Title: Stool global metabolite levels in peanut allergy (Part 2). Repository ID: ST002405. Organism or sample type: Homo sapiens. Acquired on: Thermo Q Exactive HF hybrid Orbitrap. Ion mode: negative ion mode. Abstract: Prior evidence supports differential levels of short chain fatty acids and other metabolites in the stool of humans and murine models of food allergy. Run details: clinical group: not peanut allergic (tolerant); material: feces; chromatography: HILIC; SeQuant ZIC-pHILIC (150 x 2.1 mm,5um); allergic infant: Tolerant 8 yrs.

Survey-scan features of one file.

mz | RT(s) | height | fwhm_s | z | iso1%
202.755 | 480 | 1.5e5 | 8 | - | -
304.973 | 480 | 1.3e5 | 15 | - | -
160.061 | 480 | 1.2e5 | 37 | - | -
305.165 | 480 | 1.1e5 | 14 | - | -
140.006 | 480 | 1.0e5 | 5 | - | -
131.034 | 480 | 9.3e4 | 12 | - | -
91.039 | 480 | 9.0e4 | 10 | - | -
185.093 | 480 | 8.2e4 | 30 | - | -
87.008 | 480 | 6.7e4 | 20 | - | -
233.155 | 480 | 6.2e4 | 12 | - | -
247.082 | 480 | 6.1e4 | 13 | - | -
229.155 | 480 | 5.8e4 | 14 | - | -
131.090 | 482 | 2.5e5 | 14 | - | -
99.044 | 482 | 2.2e5 | 13 | - | -
157.123 | 482 | 1.9e5 | 137 | - | -
238.083 | 482 | 1.7e5 | 13 | - | -
194.058 | 482 | 1.7e5 | 16 | - | -
185.056 | 482 | 1.3e5 | 16 | - | -
115.076 | 482 | 1.2e5 | 20 | - | -
79.956 | 482 | 6.9e4 | 14 | - | -
338.135 | 482 | 4.5e4 | 10 | - | -
184.479 | 482 | 4.3e4 | 8 | - | -
143.107 | 483 | 2.3e5 | 135 | - | -
406.135 | 483 | 1.3e5 | 16 | 1 | 31
131.034 | 483 | 1.2e5 | 16 | - | -
130.059 | 483 | 1.0e5 | 15 | - | -
79.956 | 483 | 8.3e4 | 16 | - | -
279.021 | 483 | 7.1e4 | 7 | - | -
217.072 | 483 | 6.8e4 | 16 | - | -
321.109 | 483 | 6.4e4 | 19 | - | -
235.170 | 483 | 6.2e4 | 8 | - | -
317.125 | 483 | 6.2e4 | 13 | - | -
255.099 | 483 | 5.8e4 | 13 | - | -
157.086 | 483 | 5.6e4 | 18 | - | -
415.219 | 483 | 5.2e4 | 11 | - | -
350.136 | 483 | 5.1e4 | 22 | - | -
347.110 | 483 | 5.1e4 | 9 | - | -
77.945 | 483 | 4.9e4 | 21 | - | -
161.999 | 483 | 4.8e4 | 15 | - | -
278.124 | 483 | 4.6e4 | 7 | - | -
94.963 | 483 | 4.5e4 | 46 | - | -
126.018 | 483 | 4.2e4 | 11 | - | -
144.030 | 485 | 1.6e5 | 14 | - | -
158.045 | 485 | 1.4e5 | 11 | - | -
140.006 | 485 | 1.4e5 | 11 | - | -
247.108 | 485 | 1.2e5 | 18 | - | -
160.988 | 485 | 1.1e5 | 11 | - | -
290.088 | 485 | 1.0e5 | 16 | - | -
253.028 | 485 | 8.1e4 | 39 | - | -
144.078 | 485 | 8.0e4 | 8 | - | -
90.970 | 485 | 7.6e4 | 26 | - | -
114.055 | 485 | 6.2e4 | 21 | - | -
205.071 | 485 | 5.7e4 | 18 | - | -
138.618 | 485 | 5.4e4 | 11 | - | -
229.108 | 485 | 4.6e4 | 14 | - | -
194.075 | 485 | 4.6e4 | 8 | - | -
121.029 | 487 | 1.5e5 | 13 | - | -
316.151 | 487 | 1.4e5 | 70 | - | -
293.103 | 487 | 1.0e5 | 11 | - | -
301.003 | 487 | 1.0e5 | 13 | - | -
191.019 | 487 | 8.6e4 | 13 | - | -
289.166 | 487 | 8.6e4 | 13 | - | -
142.050 | 487 | 7.7e4 | 17 | - | -
211.072 | 487 | 7.4e4 | 23 | - | -
80.011 | 487 | 6.7e4 | 56 | - | -
165.038 | 487 | 6.6e4 | 11 | - | -
339.093 | 487 | 5.8e4 | 13 | - | -
157.571 | 487 | 5.8e4 | 20 | - | -
331.086 | 487 | 5.7e4 | 13 | - | -
284.125 | 487 | 5.1e4 | 10 | - | -
174.040 | 487 | 4.8e4 | 29 | - | -
139.396 | 487 | 4.6e4 | 11 | - | -
76.969 | 487 | 4.5e4 | 23 | - | -
188.002 | 487 | 4.1e4 | 10 | - | -
463.113 | 488 | 1.3e5 | 14 | - | -
243.123 | 488 | 1.1e5 | 14 | - | -
115.076 | 488 | 1.1e5 | 21 | - | -
95.979 | 488 | 7.4e4 | 26 | - | -
111.019 | 488 | 7.1e4 | 34 | - | -
276.099 | 488 | 6.8e4 | 14 | - | -
173.056 | 488 | 6.4e4 | 19 | - | -
121.057 | 488 | 6.4e4 | 14 | - | -
143.071 | 488 | 5.4e4 | 6 | - | -
117.018 | 488 | 5.4e4 | 12 | - | -
230.103 | 488 | 4.6e4 | 14 | - | -
129.091 | 488 | 4.5e4 | 16 | - | -
213.051 | 488 | 4.3e4 | 8 | - | -
365.091 | 489 | 1.8e5 | 11 | - | -
202.018 | 489 | 1.6e5 | 9 | - | -
274.093 | 489 | 1.2e5 | 22 | - | -
146.045 | 489 | 1.1e5 | 17 | - | -
158.045 | 489 | 9.8e4 | 9 | - | -
146.047 | 489 | 9.4e4 | 19 | - | -
116.093 | 489 | 9.4e4 | 12 | - | -
206.049 | 489 | 8.2e4 | 11 | - | -
428.156 | 489 | 8.1e4 | 11 | - | -
364.151 | 489 | 7.2e4 | 15 | - | -
170.045 | 489 | 6.2e4 | 37 | - | -
103.998 | 489 | 5.3e4 | 12 | - | -
98.023 | 489 | 5.0e4 | 27 | - | -
